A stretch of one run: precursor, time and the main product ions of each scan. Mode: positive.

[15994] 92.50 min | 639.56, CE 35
621.41 100
389.19 57
406.77 30
611.58 29
371.26 17
387.23 15
248.94 10
603.42 9
465.60 9
581.46 7
205.02 7
219.08 7
525.52 7
583.54 7
622.47 6
607.39 6
369.32 5
579.43 5
585.40 5
388.18 5
511.54 5
509.31 5

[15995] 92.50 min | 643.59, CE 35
625.28 100
626.40 49
607.86 48
585.37 38
335.22 31
371.15 27
341.19 26
571.50 21
567.87 21
430.15 20
569.29 19
565.15 19
597.33 18
411.42 15
610.65 15
377.12 15
439.48 14
325.06 14
557.50 14
381.35 13
511.91 13
600.77 13

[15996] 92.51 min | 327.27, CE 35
310.20 100
250.19 6
282.24 5
214.08 5
292.31 5
228.01 5

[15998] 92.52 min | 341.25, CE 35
323.24 100
169.04 7
247.18 7
172.99 6
305.31 6
120.98 6
142.99 5
135.08 4

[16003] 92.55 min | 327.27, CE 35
310.25 100
309.35 10
282.20 9
292.12 6
128.89 5
250.24 5
249.25 5
228.14 5

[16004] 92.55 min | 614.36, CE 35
596.71 100
572.39 43
579.16 33
573.16 31
595.83 28
597.44 23
578.18 22
271.14 20
565.09 19
551.22 17
515.19 16
524.12 15
534.12 13
484.50 13
587.28 13
593.10 12
358.25 12
555.18 12
495.37 11
381.44 11
455.29 11
392.38 11

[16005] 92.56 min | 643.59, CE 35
335.40 100
597.33 57
625.33 51
294.14 27
608.28 23
547.05 20
607.15 19
433.27 19
377.20 17
585.12 17
511.43 16
333.30 15
451.44 14
609.52 14
626.03 14
395.24 14
311.38 14
393.59 13
495.52 12
190.09 12
601.54 12
501.36 12

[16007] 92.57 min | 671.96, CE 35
653.42 100
654.48 24
662.64 13
611.32 12
567.24 11
598.23 9
612.92 8
419.16 8
625.59 8
221.04 7
635.30 7
648.65 7
650.37 7
623.66 7
427.33 6
579.17 6
604.26 6
627.55 6
328.08 6
571.44 5
482.13 5
565.68 5

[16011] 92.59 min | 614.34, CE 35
597.41 100
572.38 65
596.09 64
484.29 53
490.15 51
554.37 42
595.35 37
573.25 36
550.63 35
543.47 31
473.53 30
546.90 28
555.22 26
336.98 26
399.51 26
531.82 25
523.93 24
582.37 23
415.34 22
237.14 21
288.23 21
418.81 20

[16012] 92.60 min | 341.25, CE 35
323.25 100
173.00 8
247.28 7
120.98 5
158.88 5
305.30 4
169.03 4

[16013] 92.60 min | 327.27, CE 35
310.24 100
309.38 11
250.16 8
214.12 5
282.25 5
292.29 5

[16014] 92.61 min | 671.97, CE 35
653.51 100
611.55 17
625.45 16
265.11 15
295.16 12
385.63 12
626.43 11
307.30 11
369.30 10
567.09 9
361.55 9
433.46 9
583.34 8
587.71 7
353.26 7
398.91 7
539.25 7
637.31 7
443.63 7
612.59 7
547.32 7
584.65 6

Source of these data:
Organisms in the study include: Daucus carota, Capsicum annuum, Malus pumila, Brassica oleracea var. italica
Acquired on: LTQ-FT (Thermo Fisher Scientific)
Run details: isolate: KDRI2022_SE62_KP001; tissue: fruit; organism: Malus pumila
Dataset: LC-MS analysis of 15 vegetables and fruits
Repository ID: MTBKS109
